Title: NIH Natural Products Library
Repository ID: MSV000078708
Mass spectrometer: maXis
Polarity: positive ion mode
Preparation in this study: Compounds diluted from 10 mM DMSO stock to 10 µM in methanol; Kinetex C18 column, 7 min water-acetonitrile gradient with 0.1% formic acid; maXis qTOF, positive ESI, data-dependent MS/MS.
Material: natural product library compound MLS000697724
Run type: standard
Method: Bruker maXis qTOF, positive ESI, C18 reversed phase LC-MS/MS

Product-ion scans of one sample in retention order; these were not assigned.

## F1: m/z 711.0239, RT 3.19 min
(263.1975, 12)
(367.0210, 12)
(367.1234, 100)
(368.1239, 31)
(369.1555, 11)
(370.1274, 12)
(393.1776, 10)
(426.9687, 11)
(516.7841, 10)
(556.2528, 11)

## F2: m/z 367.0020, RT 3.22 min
(109.0972, 80)
(146.0600, 96)
(168.0273, 91)
(171.0880, 74)
(189.0428, 98)
(191.0154, 93)
(197.0087, 100)
(256.0625, 74)
(302.8572, 72)
(341.2280, 72)

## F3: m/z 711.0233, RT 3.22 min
(213.8003, 18)
(256.0625, 19)
(256.0848, 20)
(319.1273, 24)
(363.1046, 18)
(367.1268, 100)
(368.1232, 38)
(410.9518, 18)
(454.8740, 22)
(701.5881, 17)

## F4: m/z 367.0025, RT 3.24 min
(129.0674, 93)
(148.0391, 69)
(149.1333, 72)
(152.8801, 98)
(172.0683, 72)
(235.1080, 100)
(257.0573, 78)
(271.8633, 86)
(279.9127, 91)
(318.8893, 72)

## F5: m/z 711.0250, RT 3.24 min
(156.9649, 14)
(271.9584, 12)
(290.8222, 10)
(300.9727, 9)
(349.1560, 9)
(359.1713, 16)
(366.8805, 13)
(367.1260, 100)
(368.1325, 34)
(492.1912, 10)

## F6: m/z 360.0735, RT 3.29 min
(104.0495, 32)
(112.0766, 100)
(113.0575, 31)
(113.0871, 38)
(165.1378, 33)
(199.9447, 33)
(211.1474, 36)
(229.1572, 62)
(312.1949, 50)
(313.1954, 34)

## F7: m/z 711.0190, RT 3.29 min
(236.0919, 11)
(290.0089, 9)
(315.0275, 10)
(318.0443, 9)
(334.2317, 12)
(365.9398, 13)
(367.1281, 100)
(367.2698, 9)
(368.1239, 28)
(703.7048, 9)

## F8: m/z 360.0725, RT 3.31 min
(104.0558, 17)
(112.0772, 75)
(133.0278, 58)
(178.9659, 25)
(217.1017, 19)
(227.0788, 20)
(229.1539, 100)
(308.7290, 22)
(312.1939, 32)
(319.8713, 18)

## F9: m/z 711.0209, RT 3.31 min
(217.1164, 7)
(290.0288, 7)
(313.2249, 7)
(352.8179, 7)
(366.7512, 9)
(367.0562, 8)
(367.1254, 100)
(368.1286, 27)
(369.1244, 16)
(609.1947, 7)

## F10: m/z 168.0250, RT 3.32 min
(109.0456, 100)
(128.9590, 42)
(134.9439, 56)
(140.9960, 33)
(142.9834, 52)
(152.9540, 38)

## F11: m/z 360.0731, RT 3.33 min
(104.0554, 41)
(107.0448, 32)
(112.0753, 100)
(132.0874, 36)
(133.0278, 63)
(146.0576, 31)
(166.0902, 31)
(229.1530, 100)
(299.9099, 35)
(308.9488, 35)

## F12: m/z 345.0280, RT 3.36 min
(96.9965, 3)
(105.0334, 16)
(115.0553, 3)
(132.0448, 4)
(133.0282, 100)
(134.0309, 11)
(134.0619, 6)
(172.0772, 10)
(174.9635, 4)
(216.0939, 5)

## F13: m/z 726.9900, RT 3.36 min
(243.7924, 33)
(314.9875, 35)
(367.1327, 100)
(383.0960, 48)
(440.8402, 33)
(486.1426, 32)
(523.9030, 26)
(559.8922, 27)
(586.4449, 31)
(644.9088, 30)

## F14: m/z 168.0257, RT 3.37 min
(97.0279, 13)
(109.0161, 11)
(109.0456, 100)
(122.0277, 41)
(124.9893, 32)

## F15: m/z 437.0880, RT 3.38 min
(123.0810, 92)
(134.9969, 86)
(193.9812, 80)
(273.0952, 100)
(288.0524, 96)
(292.9678, 80)
(357.1373, 74)
(367.1207, 70)
(369.1254, 78)
(375.2226, 84)

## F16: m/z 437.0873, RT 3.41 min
(133.0338, 100)
(179.0747, 80)
(218.8672, 54)
(220.8740, 78)
(231.0574, 65)
(267.1483, 91)
(342.1733, 59)
(367.0403, 76)
(377.2025, 54)
(378.8820, 56)

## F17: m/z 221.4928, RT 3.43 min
(101.9507, 36)
(107.0510, 38)
(124.0056, 37)
(132.0463, 40)
(133.0284, 100)
(134.0366, 37)
(140.9863, 40)
(147.0262, 40)
(150.0265, 43)
(177.0484, 37)

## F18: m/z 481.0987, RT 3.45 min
(170.9865, 58)
(239.8927, 100)
(255.9735, 73)
(269.9404, 85)
(289.1107, 82)
(314.9600, 60)
(333.8384, 71)
(368.1319, 73)
(426.7801, 74)
(430.7322, 63)

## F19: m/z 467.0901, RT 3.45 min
(112.0764, 100)
(164.1289, 29)
(211.1464, 65)
(226.1352, 30)
(266.1895, 30)
(266.9031, 32)
(296.8367, 28)
(336.2040, 45)
(337.2179, 33)
(342.1847, 26)

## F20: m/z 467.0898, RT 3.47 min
(112.0773, 96)
(155.9839, 34)
(183.1487, 100)
(211.0994, 31)
(216.1142, 31)
(223.1427, 29)
(225.1394, 52)
(266.1822, 31)
(314.1885, 45)
(419.2381, 31)

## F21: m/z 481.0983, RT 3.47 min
(135.0824, 88)
(179.9654, 62)
(248.9028, 100)
(266.1895, 78)
(315.0268, 55)
(346.8834, 63)
(384.0910, 48)
(389.8462, 78)
(410.0322, 66)
(446.6678, 57)

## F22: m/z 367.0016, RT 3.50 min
(113.0235, 77)
(114.0733, 79)
(127.0403, 100)
(133.0293, 72)
(188.0726, 80)
(202.0465, 72)
(230.9366, 72)
(256.0563, 93)
(266.8655, 80)
(283.8789, 95)

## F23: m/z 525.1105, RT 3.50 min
(140.0026, 58)
(254.0124, 84)
(254.8537, 60)
(272.0338, 69)
(278.0343, 80)
(290.0182, 100)
(322.0173, 60)
(367.1309, 62)
(368.8729, 67)
(375.1068, 58)

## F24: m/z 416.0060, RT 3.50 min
(131.0738, 24)
(133.0338, 29)
(175.0962, 23)
(187.0886, 27)
(189.0975, 23)
(233.0725, 100)
(234.0745, 49)
(234.0958, 26)
(248.1150, 23)
(250.1011, 47)

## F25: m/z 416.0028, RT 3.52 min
(98.0539, 11)
(100.0764, 10)
(125.0412, 15)
(160.0734, 28)
(174.0915, 33)
(176.9213, 10)
(218.8997, 10)
(233.0739, 100)
(234.0789, 23)
(250.1035, 30)

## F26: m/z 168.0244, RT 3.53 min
(109.0438, 100)
(110.0488, 35)
(110.9384, 21)
(152.0223, 21)

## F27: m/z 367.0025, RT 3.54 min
(105.0343, 38)
(109.0640, 35)
(112.0733, 30)
(133.0352, 100)
(152.0591, 27)
(172.0786, 43)
(217.0720, 28)
(226.0688, 27)
(239.0241, 29)
(264.9927, 29)

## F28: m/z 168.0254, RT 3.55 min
(108.4102, 11)
(108.6341, 13)
(108.7628, 20)
(109.0440, 100)
(109.4093, 9)
(110.9636, 6)

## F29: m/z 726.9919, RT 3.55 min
(288.7789, 9)
(367.1236, 20)
(368.1545, 8)
(383.0997, 100)
(384.1025, 36)
(385.0930, 20)
(387.1121, 8)
(440.9197, 8)
(496.1372, 8)
(532.7458, 8)

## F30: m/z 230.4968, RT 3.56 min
(115.0574, 35)
(121.9903, 35)
(133.0274, 100)
(140.9839, 19)
(149.0262, 22)
(152.0468, 19)
(158.0163, 19)
(184.0142, 19)
(184.0493, 22)
(210.0222, 55)

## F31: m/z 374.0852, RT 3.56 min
(104.0530, 51)
(105.0567, 34)
(112.0744, 100)
(133.0296, 59)
(167.0792, 43)
(213.0007, 37)
(234.9919, 42)
(242.0614, 41)
(243.1697, 35)
(326.2166, 35)

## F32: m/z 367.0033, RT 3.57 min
(133.0292, 100)
(134.0585, 25)
(160.0744, 23)
(172.0729, 25)
(183.9979, 25)
(216.1007, 24)
(230.0497, 23)
(238.0148, 22)
(256.0595, 26)
(290.0432, 25)

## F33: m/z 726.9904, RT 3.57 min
(116.0608, 5)
(209.0772, 6)
(279.7525, 6)
(367.1300, 12)
(369.1404, 7)
(383.0980, 100)
(384.0979, 24)
(385.1035, 11)
(392.1602, 6)
(562.0275, 6)

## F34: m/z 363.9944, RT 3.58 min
(105.0326, 7)
(133.0281, 100)
(134.0300, 12)
(146.0600, 7)
(170.0611, 6)
(172.0756, 14)
(216.1005, 14)
(238.0189, 7)
(339.0990, 6)
(357.1120, 9)

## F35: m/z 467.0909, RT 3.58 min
(112.0764, 100)
(167.0792, 10)
(183.1479, 14)
(211.1454, 9)
(216.0984, 9)
(225.1462, 15)
(266.1830, 13)
(314.1913, 13)
(315.1823, 9)
(336.2031, 10)

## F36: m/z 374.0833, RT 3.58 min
(112.0779, 100)
(127.8874, 41)
(129.8235, 43)
(133.0264, 44)
(134.0319, 38)
(162.9884, 42)
(225.1599, 39)
(243.1698, 61)
(326.2129, 66)
(355.0627, 40)

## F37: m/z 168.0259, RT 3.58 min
(100.9484, 53)
(105.9521, 43)
(109.0444, 100)
(110.0472, 42)
(132.0074, 47)

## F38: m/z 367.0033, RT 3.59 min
(122.9947, 39)
(126.9976, 39)
(133.0288, 100)
(186.0310, 41)
(199.9949, 42)
(217.0631, 62)
(232.0659, 39)
(248.0776, 41)
(256.0575, 59)
(300.0753, 42)

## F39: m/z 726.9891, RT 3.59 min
(134.9991, 17)
(361.0933, 16)
(367.1243, 25)
(380.2313, 13)
(383.0987, 100)
(384.1042, 31)
(385.0933, 16)
(434.0384, 13)
(540.7409, 13)
(552.7099, 15)

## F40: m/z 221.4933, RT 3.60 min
(104.0270, 26)
(105.0301, 27)
(133.0299, 100)
(171.0280, 26)
(178.9681, 30)
(179.0161, 25)
(182.0297, 27)
(185.0631, 25)
(205.8665, 29)
(218.0524, 34)

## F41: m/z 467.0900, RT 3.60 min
(104.0574, 30)
(112.0737, 94)
(126.0708, 15)
(183.1492, 65)
(211.1441, 100)
(212.1519, 34)
(266.1866, 16)
(336.2078, 16)
(337.2169, 25)
(342.1838, 17)

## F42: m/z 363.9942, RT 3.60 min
(133.0278, 100)
(134.0323, 25)
(135.0379, 25)
(145.0826, 25)
(146.0647, 31)
(155.0655, 28)
(172.0724, 39)
(216.1037, 49)
(329.1455, 28)
(331.0367, 26)

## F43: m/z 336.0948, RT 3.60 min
(109.0441, 20)
(110.0490, 17)
(112.0764, 100)
(113.0784, 19)
(137.8350, 16)
(174.9045, 17)
(180.0481, 17)
(211.1428, 16)
(253.0426, 17)
(283.1281, 18)

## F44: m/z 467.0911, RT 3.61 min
(104.0528, 20)
(112.0756, 100)
(126.0663, 20)
(170.8875, 22)
(183.1490, 40)
(225.1394, 24)
(263.1395, 23)
(267.1761, 19)
(336.2090, 52)
(419.2461, 29)

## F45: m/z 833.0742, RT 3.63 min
(107.9711, 34)
(270.1070, 40)
(331.9608, 28)
(367.1379, 32)
(434.8350, 31)
(477.8277, 30)
(487.2271, 34)
(489.2303, 100)
(504.9670, 32)
(511.1848, 26)

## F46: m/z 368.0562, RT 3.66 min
(109.0457, 10)
(112.0754, 100)
(113.0792, 10)
(156.0832, 7)
(193.0506, 6)
(237.1386, 40)
(238.1406, 8)
(292.1445, 7)
(320.1782, 18)
(338.9226, 7)

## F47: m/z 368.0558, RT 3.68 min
(104.0525, 18)
(109.0451, 25)
(112.0758, 100)
(113.0789, 15)
(139.0995, 11)
(160.0692, 10)
(237.1376, 64)
(238.1433, 25)
(247.9331, 10)
(320.1744, 16)

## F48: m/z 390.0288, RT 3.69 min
(149.0236, 75)
(158.9280, 71)
(200.0704, 82)
(208.9216, 53)
(228.0928, 69)
(274.8669, 82)
(301.1412, 62)
(307.8927, 100)
(318.8708, 51)
(354.1526, 75)

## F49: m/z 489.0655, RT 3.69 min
(165.0145, 78)
(191.0536, 64)
(211.1483, 66)
(254.1547, 100)
(280.9585, 58)
(332.0147, 68)
(333.2452, 82)
(350.8755, 58)
(415.2307, 58)
(487.1649, 54)

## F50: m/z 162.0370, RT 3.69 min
(115.0581, 60)
(116.0598, 47)
(117.0555, 65)
(118.0719, 35)
(127.0569, 32)
(130.0656, 52)
(131.0736, 74)
(142.0630, 32)
(143.0720, 66)
(144.0800, 100)

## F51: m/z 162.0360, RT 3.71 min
(98.9665, 34)
(103.0542, 42)
(115.0527, 61)
(116.0564, 64)
(117.0638, 33)
(130.0595, 34)
(130.0776, 33)
(140.0426, 31)
(143.0720, 100)
(144.0849, 81)

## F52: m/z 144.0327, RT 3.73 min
(115.0533, 89)
(118.0679, 100)
(131.0740, 100)
(132.0213, 13)
(142.0661, 92)

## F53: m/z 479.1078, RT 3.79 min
(99.0438, 43)
(139.0856, 46)
(149.0602, 39)
(165.0939, 47)
(238.1571, 100)
(317.9124, 39)
(336.1950, 46)
(341.8016, 43)
(433.2510, 41)
(477.2420, 40)

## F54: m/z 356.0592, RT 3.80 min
(104.0520, 39)
(109.0478, 84)
(126.0731, 23)
(134.0642, 38)
(155.1201, 36)
(158.1013, 100)
(159.1027, 33)
(203.1157, 71)
(218.8850, 22)
(228.9326, 24)

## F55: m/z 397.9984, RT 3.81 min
(121.0418, 59)
(148.0754, 38)
(149.0414, 100)
(160.0711, 37)
(174.0910, 47)
(191.1134, 66)
(220.9984, 42)
(233.0704, 37)
(236.1374, 33)
(250.1038, 37)

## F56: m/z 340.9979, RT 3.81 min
(102.0673, 37)
(109.0432, 36)
(119.0821, 37)
(133.0262, 100)
(135.0431, 28)
(149.0407, 34)
(196.0294, 46)
(256.0593, 40)
(279.0740, 44)
(279.1704, 31)

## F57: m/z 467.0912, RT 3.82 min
(109.0459, 11)
(112.0762, 100)
(113.0792, 11)
(126.0707, 19)
(183.1488, 31)
(211.1399, 24)
(225.1398, 16)
(336.2102, 19)
(342.1856, 14)
(419.2423, 12)

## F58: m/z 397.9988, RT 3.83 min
(121.0438, 24)
(122.0431, 23)
(149.0383, 100)
(174.0896, 23)
(190.9137, 22)
(191.1178, 45)
(233.0776, 50)
(235.0963, 45)
(250.0968, 42)
(313.2068, 22)

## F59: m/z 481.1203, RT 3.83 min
(109.0475, 58)
(110.0493, 54)
(115.9794, 61)
(144.0776, 59)
(238.1530, 54)
(239.1626, 100)
(257.9226, 56)
(266.1767, 64)
(432.2166, 70)
(434.2212, 56)

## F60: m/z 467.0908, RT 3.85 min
(104.0521, 13)
(112.0770, 100)
(113.0791, 18)
(183.1492, 29)
(211.1441, 23)
(225.1400, 15)
(266.1860, 14)
(336.2086, 31)
(337.2104, 9)
(342.1804, 10)

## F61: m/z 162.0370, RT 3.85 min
(103.0516, 54)
(115.0148, 21)
(115.0553, 43)
(117.0613, 56)
(127.0614, 32)
(130.0368, 22)
(130.0654, 70)
(142.0660, 35)
(143.0735, 100)
(144.0826, 81)

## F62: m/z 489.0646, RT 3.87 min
(143.9987, 61)
(144.0800, 65)
(147.9882, 61)
(164.1084, 69)
(215.1439, 65)
(251.9516, 86)
(262.1171, 62)
(358.1843, 100)
(370.1928, 67)
(441.2206, 64)

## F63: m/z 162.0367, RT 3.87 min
(103.0562, 14)
(115.0538, 47)
(117.0598, 20)
(127.0526, 29)
(128.0513, 21)
(130.0653, 55)
(142.0661, 16)
(143.0739, 100)
(144.0803, 89)
(155.0636, 20)

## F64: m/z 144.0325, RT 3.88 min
(103.0509, 24)
(104.0291, 31)
(115.0534, 99)
(117.0573, 100)
(128.0608, 27)
(129.0379, 24)
(130.9212, 31)
(131.0692, 26)
(141.0525, 26)
(142.0636, 19)

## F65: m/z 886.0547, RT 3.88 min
(298.0653, 8)
(299.0612, 4)
(358.1756, 4)
(420.1139, 100)
(421.1177, 32)
(422.1082, 9)
(423.1098, 4)
(489.2275, 44)
(490.2293, 13)
(491.2224, 10)

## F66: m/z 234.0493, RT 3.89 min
(108.9684, 6)
(109.0454, 100)
(110.0481, 4)
(112.0763, 29)
(121.0754, 5)
(126.0775, 5)
(128.0676, 4)
(139.0894, 11)
(140.0715, 5)
(212.1429, 5)

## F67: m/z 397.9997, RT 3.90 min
(121.0457, 17)
(140.8279, 10)
(148.0748, 17)
(149.0377, 100)
(160.0768, 21)
(172.0681, 12)
(191.1174, 77)
(233.0727, 65)
(234.0800, 18)
(250.1026, 21)

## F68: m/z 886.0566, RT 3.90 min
(213.1051, 9)
(298.0631, 32)
(299.0608, 8)
(300.0650, 7)
(420.1145, 100)
(421.1226, 30)
(422.1075, 7)
(489.2281, 46)
(490.2345, 11)
(491.2193, 14)

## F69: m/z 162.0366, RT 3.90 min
(115.0559, 51)
(116.0543, 33)
(118.0677, 28)
(128.0427, 24)
(128.0584, 27)
(129.0606, 31)
(136.1160, 35)
(143.0743, 72)
(144.0799, 100)
(146.0731, 31)

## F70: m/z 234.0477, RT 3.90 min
(100.0306, 13)
(109.0459, 100)
(110.0449, 11)
(112.0757, 53)
(130.0867, 10)
(139.0831, 11)
(139.8871, 10)
(167.0852, 10)
(183.1496, 16)
(195.1120, 19)

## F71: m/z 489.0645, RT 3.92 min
(197.0506, 71)
(251.8979, 80)
(265.8422, 70)
(269.1526, 81)
(304.1778, 70)
(334.1364, 80)
(359.0389, 97)
(378.8666, 100)
(397.1579, 81)
(420.1258, 76)

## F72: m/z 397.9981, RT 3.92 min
(121.0443, 54)
(148.0769, 56)
(149.0390, 89)
(160.0772, 75)
(191.1180, 73)
(217.0977, 29)
(233.0741, 100)
(234.0733, 25)
(235.0741, 16)
(250.1042, 24)

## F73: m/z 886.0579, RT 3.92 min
(213.0907, 12)
(294.8168, 15)
(298.0703, 17)
(418.1117, 12)
(420.1150, 100)
(421.1188, 61)
(463.0003, 17)
(489.2259, 57)
(490.2286, 20)
(550.2983, 12)

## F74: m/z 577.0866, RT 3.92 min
(133.0866, 93)
(239.0794, 98)
(263.0846, 100)
(282.6930, 89)
(313.6683, 77)
(354.7976, 70)
(387.8604, 84)
(398.8573, 86)
(495.7649, 72)
(574.9442, 84)

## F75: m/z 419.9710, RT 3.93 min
(109.0432, 29)
(117.0708, 24)
(126.9887, 22)
(148.8708, 28)
(185.0605, 27)
(214.1030, 27)
(257.1336, 32)
(298.0615, 100)
(306.1461, 23)
(331.2106, 21)

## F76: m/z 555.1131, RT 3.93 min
(109.0411, 13)
(144.1020, 100)
(192.1056, 37)
(193.1071, 14)
(194.1003, 14)
(211.1443, 13)
(336.2119, 29)
(375.2338, 13)
(416.3433, 14)
(489.2144, 15)

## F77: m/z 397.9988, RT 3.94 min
(121.0443, 91)
(148.0761, 48)
(149.0398, 100)
(160.0762, 49)
(161.0837, 40)
(174.0927, 23)
(191.1171, 96)
(233.0737, 65)
(234.0778, 22)
(250.1002, 27)

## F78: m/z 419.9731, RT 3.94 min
(133.0545, 20)
(150.0241, 21)
(184.9902, 31)
(213.1053, 25)
(238.0930, 23)
(292.9643, 16)
(298.0614, 100)
(299.0765, 17)
(335.1487, 26)
(347.8518, 18)

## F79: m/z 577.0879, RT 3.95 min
(126.0731, 61)
(337.2215, 67)
(371.6878, 61)
(413.1924, 70)
(416.0999, 62)
(424.2469, 71)
(447.2719, 100)
(448.3142, 77)
(459.0520, 67)
(575.2690, 65)

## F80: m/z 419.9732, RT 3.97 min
(143.0069, 29)
(181.8472, 28)
(238.0947, 28)
(273.9310, 28)
(295.1859, 27)
(298.0617, 100)
(299.0610, 38)
(331.2286, 29)
(393.9832, 29)
(409.8467, 32)

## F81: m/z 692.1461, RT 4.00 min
(178.1170, 70)
(205.8321, 78)
(298.0685, 100)
(326.8744, 78)
(350.8868, 70)
(389.0800, 72)
(477.1227, 70)
(479.4644, 83)
(481.2616, 70)
(519.7743, 93)

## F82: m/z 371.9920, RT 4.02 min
(160.0829, 45)
(162.0218, 34)
(191.1144, 100)
(200.0879, 45)
(205.0905, 44)
(228.9054, 45)
(233.0727, 34)
(251.0362, 37)
(273.8948, 45)
(277.0660, 36)

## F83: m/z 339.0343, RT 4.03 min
(101.0424, 21)
(121.0440, 100)
(133.0591, 17)
(146.0576, 20)
(148.0744, 36)
(149.0383, 50)
(189.1167, 24)
(191.1209, 46)
(278.8414, 17)
(313.1893, 18)

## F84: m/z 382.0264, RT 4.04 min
(109.0702, 15)
(128.0653, 16)
(135.1310, 13)
(148.0754, 14)
(149.0360, 19)
(173.1062, 20)
(191.1177, 100)
(191.1393, 16)
(211.9100, 15)
(318.0581, 12)

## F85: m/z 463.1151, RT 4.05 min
(95.0211, 38)
(112.0744, 100)
(149.0409, 46)
(211.1429, 38)
(256.0275, 48)
(276.0699, 31)
(364.1293, 39)
(376.3529, 33)
(385.0240, 39)
(417.2130, 37)

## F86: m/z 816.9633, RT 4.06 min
(296.9152, 8)
(298.0605, 40)
(299.0596, 11)
(356.0807, 9)
(388.2679, 6)
(412.6963, 8)
(420.1139, 100)
(421.1115, 25)
(422.1190, 12)
(423.2499, 6)

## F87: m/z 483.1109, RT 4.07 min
(112.0752, 100)
(120.0786, 39)
(183.1460, 36)
(197.1709, 43)
(205.1845, 42)
(226.0058, 48)
(234.0835, 56)
(261.0579, 38)
(289.9027, 46)
(385.1916, 56)

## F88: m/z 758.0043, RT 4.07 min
(133.0889, 28)
(149.0359, 25)
(295.9044, 30)
(298.0705, 57)
(343.7581, 30)
(420.1203, 100)
(421.1150, 34)
(423.0953, 31)
(604.9662, 30)
(755.8746, 30)

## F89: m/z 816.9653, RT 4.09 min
(238.1017, 38)
(288.9140, 39)
(298.0630, 37)
(362.1302, 41)
(418.1041, 60)
(420.1106, 100)
(421.1183, 39)
(534.7823, 41)
(656.7131, 54)
(734.9169, 42)

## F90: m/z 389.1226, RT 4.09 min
(141.8477, 91)
(149.0237, 100)
(186.8734, 59)
(188.9578, 60)
(227.8797, 53)
(233.0640, 60)
(254.1391, 69)
(284.2208, 66)
(298.1579, 64)
(344.0238, 76)

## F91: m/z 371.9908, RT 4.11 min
(109.0431, 31)
(123.0235, 64)
(134.1034, 35)
(141.0524, 29)
(146.0639, 34)
(148.0798, 75)
(160.0750, 32)
(191.1133, 100)
(192.1248, 44)
(233.0802, 29)

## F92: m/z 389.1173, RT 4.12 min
(107.9734, 55)
(149.0286, 100)
(238.8794, 31)
(243.9104, 56)
(282.8837, 43)
(288.8702, 34)
(309.1587, 35)
(318.8997, 40)
(334.0200, 34)
(339.1465, 34)

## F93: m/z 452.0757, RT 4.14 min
(109.0445, 100)
(112.0902, 34)
(183.1473, 28)
(195.9904, 25)
(217.1161, 31)
(277.1192, 28)
(300.1755, 25)
(341.2354, 27)
(346.0945, 25)
(365.0794, 27)

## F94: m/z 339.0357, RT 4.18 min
(121.0450, 61)
(129.0476, 7)
(146.0635, 5)
(148.0764, 13)
(149.0395, 100)
(149.0830, 10)
(150.0438, 20)
(160.0735, 7)
(188.0697, 7)
(191.1165, 26)

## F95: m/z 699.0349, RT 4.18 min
(160.1222, 54)
(191.1583, 47)
(240.9169, 36)
(252.0430, 35)
(268.9174, 44)
(361.1303, 100)
(362.1396, 38)
(427.8492, 41)
(605.7496, 41)
(663.4063, 49)

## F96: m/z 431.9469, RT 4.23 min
(107.9610, 46)
(136.0255, 41)
(146.0576, 43)
(158.0639, 47)
(160.0795, 41)
(167.8854, 44)
(191.1158, 100)
(229.0410, 43)
(295.2066, 41)
(318.3633, 46)

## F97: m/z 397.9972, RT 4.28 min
(110.0389, 35)
(149.0398, 29)
(160.1375, 32)
(176.8922, 29)
(178.9390, 37)
(216.1120, 100)
(217.1248, 31)
(218.1231, 30)
(233.0777, 76)
(313.1963, 30)

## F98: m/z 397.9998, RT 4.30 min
(101.0565, 30)
(105.0323, 26)
(149.0417, 50)
(160.0762, 47)
(175.1074, 27)
(191.1195, 98)
(233.0754, 100)
(234.0736, 26)
(250.1020, 61)
(396.1075, 38)

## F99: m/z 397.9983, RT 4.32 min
(121.0451, 48)
(148.0754, 34)
(149.0397, 100)
(160.0728, 47)
(174.0918, 29)
(175.0888, 27)
(191.1164, 73)
(192.1196, 21)
(233.0746, 66)
(250.0973, 52)

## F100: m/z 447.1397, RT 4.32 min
(139.9719, 100)
(235.8805, 97)
(278.8877, 100)
(296.8707, 63)
(302.3654, 66)
(317.0506, 50)
(391.8174, 13)
(444.1895, 79)

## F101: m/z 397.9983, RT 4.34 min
(121.0442, 53)
(148.0764, 37)
(149.0392, 76)
(150.0434, 11)
(160.0766, 34)
(174.0917, 18)
(191.1175, 100)
(192.1213, 11)
(233.0742, 67)
(250.0978, 37)

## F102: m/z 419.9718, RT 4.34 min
(113.0890, 37)
(180.1388, 25)
(197.0926, 58)
(213.0966, 100)
(214.1030, 62)
(238.0943, 74)
(239.0939, 67)
(242.1046, 37)
(291.0797, 34)
(314.6770, 28)

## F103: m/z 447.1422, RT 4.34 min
(202.0916, 70)
(210.9143, 88)
(213.0877, 71)
(237.0709, 84)
(256.9835, 75)
(264.9861, 86)
(274.8408, 100)
(297.0318, 70)
(400.3052, 70)
(443.2125, 86)

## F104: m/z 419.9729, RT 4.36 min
(109.0488, 30)
(169.1024, 19)
(169.8019, 17)
(187.7971, 17)
(213.1007, 100)
(214.1029, 47)
(215.1032, 24)
(237.7889, 18)
(238.0966, 100)
(239.0929, 33)

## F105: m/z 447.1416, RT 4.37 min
(171.1401, 71)
(225.9971, 67)
(228.0693, 100)
(243.7584, 51)
(276.0833, 68)
(387.2417, 48)
(391.2035, 56)
(391.2311, 73)
(442.1370, 51)
(444.2109, 59)

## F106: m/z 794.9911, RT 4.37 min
(149.0361, 39)
(191.1169, 100)
(192.1165, 32)
(233.0733, 39)
(250.1011, 53)
(252.0869, 20)
(398.1345, 89)
(399.1383, 54)
(400.1253, 26)
(575.1118, 20)

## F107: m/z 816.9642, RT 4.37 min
(132.1585, 17)
(213.0963, 100)
(214.0978, 26)
(238.0922, 46)
(282.9845, 18)
(353.1990, 19)
(420.1159, 37)
(421.1198, 50)
(442.1015, 21)
(442.2960, 17)

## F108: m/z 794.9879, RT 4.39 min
(122.0477, 12)
(149.0395, 49)
(150.0424, 10)
(191.1161, 100)
(233.0714, 36)
(234.0718, 10)
(250.1007, 40)
(398.1355, 83)
(399.1306, 23)
(442.0913, 11)

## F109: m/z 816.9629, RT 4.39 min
(163.9404, 18)
(191.1156, 18)
(213.0975, 78)
(214.1029, 31)
(238.0316, 19)
(238.0950, 77)
(264.9996, 18)
(420.1109, 100)
(421.1187, 34)
(422.1062, 21)

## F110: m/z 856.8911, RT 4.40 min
(278.0370, 58)
(279.0490, 46)
(280.0334, 83)
(296.0450, 55)
(297.0515, 41)
(298.0393, 38)
(312.0299, 28)
(452.1789, 26)
(460.0567, 100)
(462.0547, 75)

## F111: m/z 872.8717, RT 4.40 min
(201.1284, 47)
(214.1070, 55)
(238.0935, 100)
(307.0840, 51)
(329.9952, 66)
(376.9984, 49)
(418.0921, 53)
(420.1042, 51)
(442.0986, 84)
(660.0595, 46)

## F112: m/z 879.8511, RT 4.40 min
(185.0256, 50)
(212.0996, 49)
(213.1012, 67)
(297.1438, 52)
(386.1209, 52)
(419.1102, 59)
(482.0419, 87)
(484.0322, 47)
(877.1518, 50)
(878.1393, 100)

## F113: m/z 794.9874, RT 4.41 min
(149.0401, 73)
(191.1178, 100)
(192.1196, 29)
(193.2279, 17)
(233.0705, 25)
(250.1009, 57)
(398.1322, 96)
(399.1374, 28)
(407.2404, 15)
(428.8589, 26)

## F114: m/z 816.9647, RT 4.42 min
(107.9673, 15)
(191.1200, 15)
(213.0986, 93)
(214.1052, 34)
(235.0927, 22)
(238.0928, 44)
(239.0970, 30)
(293.1653, 16)
(420.1140, 100)
(421.1228, 45)

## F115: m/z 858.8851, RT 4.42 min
(138.9215, 22)
(278.0322, 100)
(279.0422, 22)
(280.0322, 50)
(296.0451, 20)
(298.0471, 26)
(312.0198, 24)
(460.0524, 79)
(462.0488, 36)
(481.1008, 19)

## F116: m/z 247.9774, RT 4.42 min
(121.0470, 100)
(146.0627, 41)
(176.0172, 44)
(178.0775, 28)
(184.0305, 31)
(186.0176, 30)
(201.0887, 33)
(201.9928, 31)
(205.9866, 34)
(222.0323, 31)

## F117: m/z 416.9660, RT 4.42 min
(99.0161, 16)
(121.0448, 20)
(130.0664, 16)
(149.0433, 18)
(180.8209, 16)
(213.0968, 48)
(216.1114, 35)
(238.0961, 100)
(239.0919, 16)
(341.9306, 20)

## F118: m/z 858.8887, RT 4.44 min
(278.0362, 100)
(280.0378, 20)
(281.0411, 18)
(296.0424, 23)
(314.0178, 24)
(340.2621, 18)
(460.0548, 41)
(460.6571, 16)
(462.0708, 27)
(464.1347, 22)
